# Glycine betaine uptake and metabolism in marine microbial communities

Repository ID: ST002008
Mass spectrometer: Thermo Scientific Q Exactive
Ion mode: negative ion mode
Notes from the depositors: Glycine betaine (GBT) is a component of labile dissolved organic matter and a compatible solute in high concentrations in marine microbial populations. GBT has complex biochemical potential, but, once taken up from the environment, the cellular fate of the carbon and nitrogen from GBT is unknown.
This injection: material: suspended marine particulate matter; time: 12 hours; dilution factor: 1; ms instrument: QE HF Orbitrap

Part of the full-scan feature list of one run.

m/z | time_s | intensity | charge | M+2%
94.9238 | 518 | 1.3e6 | - | -
94.9238 | 522 | 1.2e6 | - | -
106.0398 | 524 | 6.6e6 | - | -
153.0386 | 525 | 1.7e6 | - | -
94.9794 | 525 | 1.2e6 | - | -
60.0079 | 525 | 1.2e6 | - | -
61.9870 | 533 | 1.7e6 | - | -
155.0010 | 534 | 1.5e6 | - | -
61.9870 | 538 | 2.0e6 | - | -
61.9953 | 544 | 3.8e6 | - | -
61.9870 | 549 | 1.9e6 | - | -
61.9870 | 552 | 2.3e6 | - | -
61.9870 | 563 | 2.3e6 | - | -
72.9418 | 566 | 1.5e6 | - | -
70.9448 | 568 | 1.8e6 | - | -
61.9870 | 569 | 2.3e6 | - | -
98.9656 | 573 | 5.3e6 | - | -
96.9686 | 577 | 1.3e7 | - | -
92.9268 | 578 | 1.7e6 | - | -
94.9238 | 578 | 1.2e6 | - | -
130.8881 | 579 | 6.0e6 | 1 | 40
128.8910 | 579 | 5.0e6 | 1 | -
167.0201 | 580 | 1.5e6 | - | -
170.8324 | 581 | 2.0e6 | - | -
106.0398 | 582 | 9.7e6 | 1 | -
83.0238 | 582 | 3.2e6 | - | -
107.0351 | 582 | 2.8e6 | - | -
109.0395 | 582 | 2.1e6 | - | -
60.9667 | 582 | 1.7e6 | - | -
145.0509 | 582 | 1.4e6 | - | -
132.0556 | 582 | 1.4e6 | - | -
65.0133 | 582 | 1.3e6 | - | -
91.0289 | 582 | 1.2e6 | - | -
92.0241 | 582 | 1.1e6 | - | -
61.9870 | 583 | 2.5e6 | - | -
61.0164 | 583 | 1.4e6 | - | -
61.0003 | 585 | 1.4e6 | - | -
94.9793 | 586 | 2.3e6 | - | -
135.0288 | 587 | 1.6e6 | - | -
61.0011 | 589 | 1.3e6 | - | -
94.9793 | 591 | 2.2e6 | - | -
129.0181 | 595 | 1.3e6 | - | -
253.0928 | 596 | 4.6e6 | 1 | -
289.0696 | 596 | 1.2e6 | - | -
60.9957 | 597 | 7.4e6 | - | -
60.9828 | 598 | 1.3e6 | - | -
94.9794 | 600 | 2.7e6 | - | -
115.0025 | 602 | 5.0e6 | 1 | -
61.9870 | 603 | 2.5e6 | - | -
96.9686 | 604 | 1.7e6 | - | -
60.0079 | 605 | 2.2e6 | - | -
60.9830 | 607 | 1.3e6 | - | -
107.0351 | 610 | 1.3e6 | - | -
94.9794 | 612 | 2.5e6 | - | -
60.9827 | 617 | 1.2e6 | - | -
94.9794 | 619 | 2.6e6 | - | -
94.9794 | 621 | 2.7e6 | - | -
60.9666 | 621 | 1.3e6 | - | -
106.0399 | 622 | 6.5e6 | - | -
107.0351 | 622 | 1.9e6 | - | -
83.0238 | 622 | 1.8e6 | - | -
109.0396 | 622 | 1.6e6 | - | -
132.0556 | 622 | 1.2e6 | - | -
60.9831 | 622 | 1.2e6 | - | -
124.0062 | 624 | 3.5e6 | - | -
253.0928 | 628 | 2.2e6 | 1 | -
60.9831 | 628 | 1.3e6 | - | -
128.0314 | 629 | 1.9e6 | - | -
60.9829 | 630 | 1.4e6 | - | -
61.0013 | 633 | 1.2e6 | - | -
60.9957 | 636 | 7.8e6 | - | -
60.9668 | 638 | 1.2e6 | - | -
60.0079 | 641 | 2.1e6 | - | -
94.9794 | 644 | 1.2e7 | - | -
172.9571 | 644 | 3.4e6 | - | -
154.9464 | 645 | 1.4e6 | - | -
61.0005 | 646 | 1.5e6 | - | -
106.0399 | 650 | 8.9e6 | - | -
107.0351 | 650 | 2.6e6 | - | -
83.0238 | 650 | 2.5e6 | - | -
109.0395 | 650 | 1.9e6 | - | -
65.0133 | 650 | 1.3e6 | - | -
165.0184 | 651 | 2.1e7 | 1 | -
60.9958 | 651 | 7.5e6 | - | -
121.0283 | 651 | 7.1e6 | 1 | -
60.9831 | 654 | 1.4e6 | - | -
106.0398 | 656 | 1.5e7 | 1 | -
83.0238 | 656 | 4.2e6 | - | -
107.0351 | 656 | 4.0e6 | - | -
109.0395 | 656 | 3.4e6 | - | -
65.0132 | 656 | 2.6e6 | - | -
132.0556 | 656 | 2.4e6 | - | -
145.0509 | 656 | 2.1e6 | - | -
91.0289 | 656 | 2.1e6 | - | -
92.0242 | 656 | 1.6e6 | - | -
68.0129 | 656 | 1.5e6 | - | -
136.0506 | 656 | 1.3e6 | - | -
148.0506 | 656 | 1.2e6 | - | -
82.0398 | 656 | 1.2e6 | - | -
60.9879 | 657 | 7.3e6 | - | -
60.9829 | 660 | 1.4e6 | - | -
61.0005 | 667 | 1.5e6 | - | -
267.0722 | 669 | 3.0e6 | 1 | -
83.0238 | 671 | 1.8e6 | - | -
60.9958 | 672 | 6.7e6 | - | -
106.0399 | 672 | 6.1e6 | - | -
65.0133 | 672 | 1.4e6 | - | -
60.0079 | 673 | 2.2e6 | - | -
60.9829 | 674 | 1.5e6 | - | -
60.9831 | 679 | 1.4e6 | - | -
106.0398 | 680 | 7.8e6 | - | -
60.0079 | 680 | 1.9e6 | - | -
145.0509 | 680 | 1.4e6 | - | -
60.9667 | 682 | 1.3e6 | - | -
132.0556 | 683 | 1.7e6 | - | -
60.9957 | 687 | 7.7e6 | - | -
106.0399 | 691 | 7.0e6 | - | -
107.0351 | 691 | 2.7e6 | - | -
109.0395 | 691 | 1.6e6 | - | -
351.0410 | 701 | 1.5e6 | - | -
106.0399 | 703 | 7.2e6 | - | -
83.0238 | 703 | 1.8e6 | - | -
132.0556 | 703 | 1.7e6 | - | -
94.9794 | 708 | 2.4e6 | - | -
61.9870 | 708 | 1.7e6 | - | -
60.9830 | 709 | 1.4e6 | - | -
60.9666 | 709 | 1.2e6 | - | -
146.0448 | 711 | 7.0e6 | 1 | -
317.0547 | 711 | 1.3e6 | 1 | -
353.1492 | 714 | 3.8e6 | - | -
60.9666 | 718 | 1.3e6 | - | -
61.0004 | 720 | 1.6e6 | - | -
65.0132 | 723 | 1.6e6 | - | -
107.0351 | 728 | 2.2e6 | - | -
106.0399 | 729 | 6.3e6 | - | -
132.0556 | 729 | 1.3e6 | - | -
60.9827 | 729 | 1.2e6 | - | -
61.0008 | 731 | 1.5e6 | - | -
60.9826 | 731 | 1.2e6 | - | -
121.0433 | 734 | 4.8e6 | 1 | -
117.0181 | 735 | 2.2e6 | - | -
60.9830 | 735 | 1.3e6 | - | -
60.9831 | 740 | 1.2e6 | - | -
60.9665 | 741 | 1.3e6 | - | -
106.0399 | 742 | 9.3e6 | - | -
107.0351 | 742 | 3.3e6 | 1 | -
83.0238 | 742 | 2.7e6 | - | -
109.0395 | 742 | 2.4e6 | - | -
145.0509 | 742 | 1.9e6 | - | -
132.0556 | 747 | 1.4e6 | - | -
60.9831 | 751 | 1.3e6 | - | -
60.9957 | 752 | 7.8e6 | - | -
90.9701 | 753 | 1.3e6 | - | -
62.9960 | 754 | 8.1e6 | 1 | -
106.0398 | 754 | 8.1e6 | - | -
107.0351 | 754 | 2.6e6 | - | -
132.0556 | 754 | 1.6e6 | - | -
145.0509 | 754 | 1.4e6 | - | -
165.0184 | 756 | 4.6e6 | 1 | -
109.0395 | 756 | 2.3e6 | - | -
65.0133 | 756 | 1.6e6 | - | -
60.9956 | 757 | 6.9e6 | - | -
61.0002 | 761 | 1.3e6 | - | -
106.0398 | 762 | 8.8e6 | - | -
131.0352 | 762 | 1.3e6 | - | -
353.1493 | 763 | 3.3e6 | - | -
106.0399 | 768 | 9.6e6 | - | -
133.0131 | 768 | 1.9e6 | - | -
60.9831 | 769 | 1.5e6 | - | -
60.9957 | 775 | 6.5e6 | - | -
94.9794 | 777 | 1.7e6 | - | -
61.9870 | 782 | 1.8e6 | - | -
90.9701 | 782 | 1.2e6 | - | -
61.0006 | 786 | 1.5e6 | - | -
106.0399 | 788 | 1.6e7 | 1 | 1
107.0351 | 788 | 4.9e6 | 1 | -
83.0238 | 788 | 4.7e6 | - | -
109.0395 | 788 | 4.3e6 | - | -
65.0132 | 788 | 3.5e6 | - | -
132.0556 | 788 | 2.3e6 | - | -
145.0510 | 788 | 2.3e6 | - | -
91.0289 | 788 | 2.2e6 | - | -
66.0085 | 788 | 1.9e6 | - | -
92.0242 | 788 | 1.9e6 | - | -
68.0129 | 788 | 1.8e6 | - | -
148.0506 | 788 | 1.7e6 | - | -
136.0505 | 788 | 1.6e6 | - | -
122.0348 | 788 | 1.5e6 | - | -
163.0616 | 788 | 1.4e6 | - | -
82.0286 | 788 | 1.2e6 | - | -
82.0398 | 788 | 1.2e6 | - | -
134.0349 | 788 | 1.2e6 | - | -
90.9701 | 790 | 1.3e6 | - | -
60.9879 | 795 | 7.4e6 | - | -
61.0008 | 795 | 1.3e6 | - | -
74.9925 | 795 | 1.2e6 | - | -
61.0170 | 796 | 1.1e6 | - | -
83.0238 | 797 | 2.9e6 | - | -
65.0133 | 797 | 1.9e6 | - | -
145.0510 | 797 | 1.7e6 | - | -
